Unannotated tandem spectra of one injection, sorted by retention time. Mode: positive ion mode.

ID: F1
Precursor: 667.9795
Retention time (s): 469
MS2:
[81.0592,0.161]
[85.0975,0.273]
[101.0949,0.267]
[115.0726,0.161]
[117.0855,0.280]
[137.1324,0.180]
[164.0780,0.143]
[175.1341,0.379]
[187.1070,0.205]
[233.1682,0.360]
[273.1454,0.205]
[302.6930,0.373]
[337.1190,0.168]
[339.3290,0.149]
[365.1171,0.161]
[367.2640,0.143]
[445.2838,0.286]
[523.4761,1.000]
[524.4762,0.888]
[546.3716,0.155]
[621.4163,0.149]
[648.3864,0.292]
[652.4272,0.155]
[656.9943,0.174]
[657.3835,0.149]
[664.5026,0.354]
[665.2405,0.261]
[665.6194,0.143]
[667.9770,0.833]

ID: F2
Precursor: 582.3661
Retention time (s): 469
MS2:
[81.0302,0.082]
[87.0428,0.251]
[88.0352,0.038]
[101.0592,0.036]
[166.0906,0.051]
[200.1246,0.064]
[225.1086,0.051]
[229.1404,0.043]
[267.1662,0.043]
[271.2067,0.048]
[296.3385,0.046]
[309.2226,0.067]
[320.2359,0.048]
[333.9219,0.038]
[337.1042,0.118]
[366.1352,0.041]
[397.3544,0.051]
[400.6907,0.056]
[415.2579,0.049]
[417.2510,0.039]
[485.3181,0.039]
[503.3169,0.039]
[515.3658,0.041]
[548.4399,0.038]
[559.3604,0.067]
[559.8729,0.057]
[559.9620,0.044]
[568.2637,0.049]
[577.6995,0.039]
[579.4240,0.036]
[579.8901,0.085]
[580.1069,0.036]
[580.2637,0.036]
[580.4015,0.097]
[580.6188,0.038]
[582.3676,1.000]

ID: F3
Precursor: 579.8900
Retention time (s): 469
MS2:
[81.0268,0.288]
[87.0421,1.000]
[88.0441,0.126]
[99.0835,0.203]
[124.9775,0.230]
[175.1300,0.117]
[185.1171,0.149]
[199.1386,0.122]
[200.1254,0.212]
[229.1246,0.167]
[229.1478,0.180]
[258.1569,0.122]
[288.0181,0.108]
[290.0909,0.135]
[296.6752,0.158]
[314.1916,0.117]
[319.2069,0.144]
[320.2073,0.099]
[326.9526,0.149]
[337.1003,0.387]
[364.2218,0.113]
[393.1344,0.099]
[417.4805,0.113]
[420.2622,0.131]
[470.3273,0.099]
[477.3508,0.122]
[487.1041,0.113]
[533.3367,0.108]
[559.3641,0.099]
[559.8213,0.126]
[559.8627,0.117]
[572.9568,0.180]
[577.4008,0.158]
[579.8864,0.396]

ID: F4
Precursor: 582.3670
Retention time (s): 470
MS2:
[81.0348,0.039]
[87.0417,0.378]
[112.0748,0.022]
[115.0546,0.023]
[117.0888,0.047]
[159.1013,0.022]
[185.1118,0.023]
[200.1168,0.049]
[229.1129,0.044]
[231.1614,0.024]
[258.1604,0.054]
[261.1640,0.051]
[264.2584,0.032]
[284.8943,0.023]
[316.7118,0.030]
[337.1027,0.061]
[355.2437,0.033]
[365.1357,0.058]
[387.2249,0.024]
[395.3794,0.028]
[419.2446,0.026]
[462.3593,0.024]
[530.3405,0.040]
[559.3659,0.024]
[567.4478,0.027]
[579.8371,0.058]
[579.8932,0.187]
[580.4020,0.097]
[582.3674,1.000]

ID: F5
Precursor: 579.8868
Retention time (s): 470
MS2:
[81.0283,0.135]
[87.0423,1.000]
[88.0458,0.336]
[89.0479,0.125]
[101.0601,0.159]
[157.1143,0.154]
[175.1365,0.125]
[195.1435,0.106]
[203.1318,0.178]
[229.1501,0.115]
[258.1609,0.125]
[261.1761,0.125]
[266.1684,0.111]
[267.1578,0.125]
[355.2613,0.178]
[357.1464,0.120]
[365.1311,0.149]
[395.2974,0.106]
[477.9536,0.139]
[480.7173,0.178]
[518.3459,0.101]
[559.8586,0.240]
[562.7001,0.106]
[577.9244,0.106]
[579.8920,0.389]

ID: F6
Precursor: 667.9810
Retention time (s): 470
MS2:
[117.0920,0.796]
[133.0934,0.185]
[149.0604,0.178]
[175.1289,0.293]
[207.2115,0.210]
[233.1725,0.318]
[244.1644,0.357]
[280.9959,0.178]
[291.2164,0.293]
[299.7354,0.198]
[311.2217,0.210]
[337.1012,0.318]
[338.1177,0.229]
[448.3014,0.166]
[479.4997,0.191]
[505.3398,0.172]
[523.2849,0.159]
[523.4667,0.956]
[524.4072,0.159]
[524.4797,1.000]
[525.4764,0.338]
[602.4358,0.191]
[621.4244,0.185]
[648.4130,0.166]
[659.4722,0.503]
[662.3610,0.159]
[664.4797,0.172]
[665.4073,0.185]
[665.4581,0.191]
[665.9960,0.217]
[667.9753,0.803]

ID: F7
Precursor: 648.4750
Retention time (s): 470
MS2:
[117.0900,0.116]
[175.1342,0.052]
[233.1739,0.047]
[337.1030,1.000]
[338.1093,0.148]

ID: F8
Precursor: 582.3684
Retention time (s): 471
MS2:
[81.0309,0.123]
[87.0428,0.156]
[88.0395,0.035]
[99.0847,0.041]
[183.2101,0.033]
[200.1189,0.081]
[203.1261,0.077]
[229.0864,0.025]
[229.1375,0.036]
[247.8271,0.030]
[258.1648,0.062]
[261.1690,0.037]
[287.1808,0.039]
[327.2045,0.048]
[349.2395,0.029]
[365.1311,0.031]
[368.0382,0.028]
[399.2285,0.026]
[422.2773,0.043]
[425.3248,0.046]
[536.3468,0.029]
[544.3469,0.028]
[559.8582,0.041]
[563.4463,0.029]
[575.2889,0.030]
[578.9225,0.036]
[579.8862,0.046]
[580.3446,0.029]
[580.4135,0.068]
[582.3682,1.000]

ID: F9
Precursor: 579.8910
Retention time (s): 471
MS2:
[81.0327,0.191]
[87.0403,1.000]
[166.9837,0.159]
[197.0440,0.146]
[200.1140,0.274]
[203.1227,0.217]
[226.1166,0.140]
[229.1430,0.388]
[238.9033,0.134]
[239.7655,0.166]
[244.8992,0.134]
[255.1522,0.146]
[270.7162,0.134]
[282.2878,0.140]
[283.0711,0.198]
[284.1615,0.159]
[287.1835,0.185]
[316.1925,0.223]
[337.0903,0.140]
[350.9584,0.134]
[451.3904,0.140]
[473.2618,0.134]
[525.4970,0.191]
[559.3256,0.204]
[559.3701,0.452]
[560.3562,0.159]
[573.3674,0.140]
[574.3388,0.140]
[576.5428,0.204]
[577.4090,0.376]

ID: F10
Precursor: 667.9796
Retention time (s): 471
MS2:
[115.0741,0.243]
[117.0873,0.481]
[149.0644,0.129]
[175.1292,0.143]
[175.8295,0.167]
[183.1101,0.148]
[212.1432,0.133]
[215.1461,0.286]
[227.0449,0.143]
[233.1762,0.243]
[244.1595,0.295]
[268.2599,0.119]
[293.2156,0.124]
[302.2176,0.200]
[311.3068,0.119]
[331.2095,0.152]
[337.1070,0.186]
[408.3652,0.129]
[510.6731,0.176]
[523.4734,1.000]
[524.4734,0.452]
[569.9512,0.162]
[570.9666,0.124]
[584.3809,0.129]
[626.5384,0.119]
[650.8951,0.124]
[657.9811,0.171]
[659.4489,0.152]
[659.9377,0.124]
[661.4683,0.176]
[664.4801,0.162]
[664.5477,0.267]
[665.3689,0.124]
[665.4677,0.205]
[666.4397,0.124]

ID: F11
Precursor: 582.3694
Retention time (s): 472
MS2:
[81.0294,0.045]
[87.0415,0.109]
[99.0792,0.043]
[117.0916,0.037]
[126.1009,0.037]
[140.9563,0.030]
[175.0772,0.035]
[186.0367,0.030]
[186.1340,0.061]
[187.0795,0.030]
[229.1387,0.034]
[255.1505,0.029]
[258.1694,0.067]
[267.1338,0.037]
[283.2788,0.027]
[305.1411,0.043]
[316.1832,0.067]
[325.1627,0.040]
[335.0839,0.045]
[341.3024,0.057]
[354.9957,0.035]
[359.1917,0.032]
[367.2809,0.027]
[396.9944,0.032]
[417.2514,0.029]
[418.1574,0.035]
[438.3001,0.029]
[545.3800,0.032]
[559.3731,0.027]
[569.0868,0.042]
[579.8229,0.030]
[579.8840,0.065]
[580.4187,0.054]
[580.7759,0.034]
[582.3686,1.000]

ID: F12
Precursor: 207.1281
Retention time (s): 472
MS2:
[83.0575,0.087]
[124.0884,0.186]
[147.9276,0.072]
[148.0848,0.354]
[149.0883,0.129]
[165.0850,0.099]
[165.1128,1.000]
[166.0976,0.267]
[189.1266,0.051]

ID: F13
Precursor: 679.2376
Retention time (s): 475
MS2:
[337.1045,0.412]
[338.1085,0.090]
[365.1357,1.000]
[366.1394,0.147]
[677.3940,0.074]

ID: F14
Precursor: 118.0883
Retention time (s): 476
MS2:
[76.9311,0.124]
[94.9411,0.121]
[104.9408,0.069]
[115.9689,0.106]
[118.0859,1.000]

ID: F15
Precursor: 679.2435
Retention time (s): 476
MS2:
[337.0540,0.041]
[337.1037,0.656]
[338.1073,0.086]
[365.1362,1.000]
[366.1387,0.251]
[367.1377,0.055]
[677.4014,0.073]

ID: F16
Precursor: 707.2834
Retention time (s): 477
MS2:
[98.0651,0.049]
[117.0910,0.200]
[137.1068,0.049]
[139.0738,0.059]
[155.0116,0.059]
[166.1240,0.051]
[175.1306,0.057]
[184.0754,0.053]
[184.8793,0.055]
[185.1147,0.069]
[204.1523,0.120]
[213.0546,0.067]
[233.1706,0.047]
[235.1556,0.045]
[244.0984,0.055]
[261.2178,0.059]
[265.9437,0.045]
[274.2116,0.053]
[279.1164,0.051]
[285.2763,0.059]
[299.2570,0.084]
[302.7025,0.053]
[329.3026,0.067]
[337.1212,0.051]
[351.8519,0.069]
[365.1369,1.000]
[366.1408,0.263]
[398.1014,0.071]
[465.2045,0.045]
[534.7743,0.067]
[552.3528,0.067]
[567.5568,0.073]
[640.5061,0.071]
[673.6323,0.047]
[688.4796,0.057]
[704.4745,0.082]

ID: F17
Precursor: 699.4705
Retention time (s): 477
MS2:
[87.0411,0.066]
[99.0718,0.056]
[101.0697,0.071]
[117.0908,0.223]
[138.0542,0.066]
[175.1328,0.127]
[176.1169,0.061]
[178.9517,0.061]
[181.0477,0.053]
[184.0038,0.066]
[184.0716,0.210]
[219.2112,0.053]
[233.1712,0.063]
[252.8657,0.081]
[337.0461,0.056]
[337.1038,0.509]
[338.1027,0.076]
[339.3317,0.053]
[347.0810,0.061]
[386.7500,0.058]
[394.8168,0.058]
[406.8219,0.056]
[461.9893,0.058]
[524.4962,0.056]
[601.9783,0.061]
[613.4113,0.076]
[636.3870,0.089]
[641.5346,0.061]
[658.5341,0.071]
[678.6715,0.137]
[680.3918,0.061]
[692.7775,0.071]
[696.8168,0.099]
[697.4939,0.111]
[697.5637,0.058]
[699.4779,1.000]

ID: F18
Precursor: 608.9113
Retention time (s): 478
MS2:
[87.0422,1.000]
[91.9416,0.103]
[113.0727,0.087]
[115.0852,0.640]
[116.0687,0.141]
[117.0866,0.183]
[135.1183,0.116]
[190.1264,0.090]
[192.9623,0.135]
[203.1224,0.228]
[229.0557,0.080]
[229.1504,0.116]
[233.1788,0.087]
[273.1918,0.096]
[284.7092,0.103]
[313.1769,0.116]
[318.6906,0.135]
[319.1492,0.080]
[337.1075,0.077]
[351.2085,0.122]
[351.2968,0.096]
[352.2932,0.187]
[369.3138,0.267]
[371.1993,0.100]
[383.3243,0.106]
[417.2509,0.077]
[457.2763,0.103]
[469.8937,0.180]
[473.2643,0.077]
[511.2852,0.090]
[548.3613,0.077]
[567.8137,0.084]
[575.5361,0.084]
[606.4084,0.177]
[608.9080,0.199]

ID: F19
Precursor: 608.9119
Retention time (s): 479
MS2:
[87.0419,1.000]
[97.0991,0.118]
[115.0877,0.807]
[117.0935,0.245]
[145.0841,0.179]
[164.9304,0.113]
[184.8842,0.118]
[200.1240,0.434]
[203.1214,0.137]
[229.0774,0.118]
[229.1451,0.321]
[233.1871,0.179]
[237.2206,0.264]
[251.2431,0.175]
[255.1422,0.203]
[284.7110,0.132]
[333.2936,0.184]
[343.2901,0.146]
[345.7476,0.146]
[352.2860,0.340]
[366.3016,0.222]
[369.3101,0.250]
[372.3565,0.141]
[374.2236,0.113]
[383.2987,0.165]
[414.2618,0.189]
[540.4224,0.123]
[559.8351,0.118]
[563.8595,0.160]
[588.3757,0.175]
[588.4805,0.123]
[606.4277,0.236]
[608.9122,0.778]

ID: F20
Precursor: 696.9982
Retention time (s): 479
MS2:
[81.0307,0.155]
[99.0798,0.174]
[117.0884,1.000]
[139.1103,0.155]
[140.9610,0.186]
[216.1458,0.161]
[221.1407,0.180]
[222.1288,0.186]
[233.1758,0.335]
[285.2425,0.168]
[291.1870,0.174]
[313.2751,0.466]
[334.2448,0.217]
[337.1050,0.286]
[339.1054,0.149]
[411.3543,0.199]
[503.3122,0.168]
[523.4796,0.161]
[586.4443,0.230]
[598.9468,0.217]
[632.7465,0.199]
[688.4914,0.236]
[688.9847,0.342]
[689.9965,0.261]
[693.3825,0.149]
[694.6238,0.211]
[696.9991,0.776]

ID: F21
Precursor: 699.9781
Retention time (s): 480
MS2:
[90.9635,0.028]
[108.0867,0.035]
[115.0776,0.031]
[117.0882,0.098]
[175.1298,0.059]
[184.0738,0.055]
[186.0779,0.065]
[186.1214,0.080]
[215.1462,0.070]
[245.1755,0.032]
[268.0276,0.033]
[271.0787,0.026]
[291.2209,0.043]
[331.2000,0.026]
[337.1046,0.129]
[338.1086,0.032]
[356.1994,0.026]
[429.3494,0.026]
[483.2429,0.035]
[538.8257,0.030]
[602.7118,0.029]
[611.8966,0.029]
[678.2225,0.029]
[688.5140,0.059]
[690.5512,0.034]
[697.0028,0.144]
[697.5003,0.176]
[697.9238,0.030]
[698.0092,0.066]
[698.4454,0.079]
[699.9782,1.000]

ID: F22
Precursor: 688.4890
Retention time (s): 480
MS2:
[86.0581,0.073]
[117.0907,1.000]
[157.0954,0.061]
[160.1408,0.063]
[175.1337,0.542]
[176.1391,0.134]
[186.1240,0.451]
[204.1556,0.066]
[215.1504,0.192]
[233.1758,0.180]
[234.1700,0.066]
[242.2037,0.122]
[244.1585,0.106]
[273.1894,0.129]
[274.1898,0.076]
[292.2223,0.111]
[299.7380,0.071]
[302.2066,0.109]
[329.1906,0.068]
[334.2418,0.066]
[337.1050,0.172]
[339.1066,0.061]
[360.7453,0.068]
[374.1041,0.071]
[416.2763,0.068]
[488.3245,0.104]
[501.3301,0.071]
[505.2878,0.063]
[505.3393,0.099]
[505.8385,0.071]
[523.4818,0.076]
[546.3740,0.091]
[668.5793,0.096]
[672.5187,0.061]
[685.4232,0.106]
[686.5973,0.071]

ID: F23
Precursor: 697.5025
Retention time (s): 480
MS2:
[81.0290,0.608]
[99.0766,0.203]
[101.0940,0.315]
[115.0755,0.294]
[117.0888,0.748]
[140.0753,0.280]
[164.9098,0.224]
[175.1306,0.552]
[189.1636,0.357]
[215.1451,0.217]
[233.1708,0.427]
[251.1835,0.182]
[271.2055,0.182]
[273.1866,0.308]
[283.2930,0.210]
[294.1979,0.266]
[311.2852,0.231]
[313.1944,0.266]
[331.7185,0.189]
[337.1016,1.000]
[349.8515,0.203]
[365.1245,0.308]
[371.3643,0.189]
[383.1966,0.182]
[389.2700,0.217]
[486.6885,0.196]
[505.3491,0.203]
[554.5505,0.189]
[659.4568,0.189]
[694.5315,0.231]
[695.5402,0.182]
[695.9933,0.280]
[697.5044,0.804]

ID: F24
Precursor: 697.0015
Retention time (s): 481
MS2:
[101.0961,0.143]
[117.0898,0.601]
[157.1026,0.197]
[166.1321,0.177]
[175.1310,0.350]
[176.1304,0.167]
[184.0833,0.172]
[186.1228,0.158]
[196.0726,0.163]
[206.8879,0.143]
[215.1423,0.158]
[244.1636,0.384]
[262.2022,0.128]
[273.1772,0.153]
[274.1992,0.148]
[302.2085,0.123]
[305.1654,0.202]
[309.2775,0.222]
[313.1991,0.177]
[313.2441,0.153]
[313.2759,0.576]
[331.2084,0.128]
[337.1021,0.424]
[338.1042,0.163]
[339.1182,0.128]
[353.2843,0.207]
[360.2460,0.232]
[505.3372,0.163]
[530.9157,0.133]
[552.5511,0.138]
[611.3712,0.207]
[619.4322,0.182]
[687.0051,0.128]
[695.0305,0.163]
[695.4465,0.138]
[696.9979,1.000]

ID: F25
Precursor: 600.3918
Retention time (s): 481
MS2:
[81.0250,0.083]
[87.0426,1.000]
[88.0486,0.128]
[115.0870,0.135]
[117.0899,0.080]
[122.0594,0.093]
[145.0835,0.069]
[149.0521,0.076]
[203.1254,0.080]
[223.0598,0.083]
[228.8154,0.111]
[229.1418,0.083]
[233.1766,0.055]
[236.1717,0.059]
[261.1688,0.104]
[283.2631,0.069]
[291.2133,0.069]
[302.0932,0.066]
[337.1010,0.111]
[338.1060,0.080]
[341.1878,0.059]
[344.7940,0.062]
[351.2944,0.066]
[359.1342,0.093]
[365.1373,0.121]
[371.2264,0.069]
[386.7600,0.059]
[417.2381,0.114]
[418.2520,0.055]
[457.2873,0.093]
[510.8555,0.066]
[592.3571,0.059]
[595.6453,0.069]
[596.8743,0.059]
[597.5183,0.180]
[598.4787,0.173]

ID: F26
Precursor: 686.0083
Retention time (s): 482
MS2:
[81.0298,0.168]
[87.0407,0.093]
[101.0973,0.168]
[117.0900,1.000]
[120.9704,0.051]
[135.0812,0.055]
[157.1211,0.140]
[175.1339,0.486]
[186.1235,0.253]
[214.0563,0.067]
[215.1478,0.257]
[217.9560,0.089]
[233.1767,0.211]
[242.1897,0.051]
[244.1593,0.099]
[251.1930,0.055]
[257.2545,0.051]
[264.2709,0.055]
[273.1844,0.134]
[291.2168,0.075]
[302.2100,0.059]
[302.7197,0.051]
[331.2146,0.071]
[332.2253,0.065]
[337.1077,0.057]
[409.1918,0.053]
[416.3306,0.053]
[429.2785,0.053]
[441.2069,0.053]
[447.2885,0.055]
[523.3812,0.051]
[563.3892,0.079]
[620.9917,0.051]
[668.5611,0.087]
[683.5413,0.071]
[684.4191,0.075]

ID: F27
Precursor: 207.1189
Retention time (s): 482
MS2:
[83.0599,0.172]
[124.0728,0.156]
[124.0872,0.264]
[125.0836,0.083]
[147.1145,0.064]
[148.0872,0.602]
[163.0067,0.076]
[165.0766,0.083]
[165.1108,1.000]
[166.0977,0.347]
[166.1196,0.169]

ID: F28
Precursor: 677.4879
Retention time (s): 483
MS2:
[117.0895,0.083]
[233.1715,0.118]
[337.1034,0.399]
[338.1048,0.098]
[365.1346,1.000]
[366.1346,0.150]
[536.5402,0.041]

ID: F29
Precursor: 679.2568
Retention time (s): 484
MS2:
[175.1306,0.060]
[337.1040,0.488]
[338.1045,0.046]
[365.1358,1.000]
[366.1393,0.360]

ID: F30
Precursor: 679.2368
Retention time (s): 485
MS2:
[117.0904,0.067]
[175.1318,0.065]
[337.1043,0.596]
[338.1104,0.082]
[365.1349,1.000]
[366.1384,0.210]
[677.4052,0.056]

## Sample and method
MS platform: maXis
Run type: blank
Data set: Danone fermentation study
Repository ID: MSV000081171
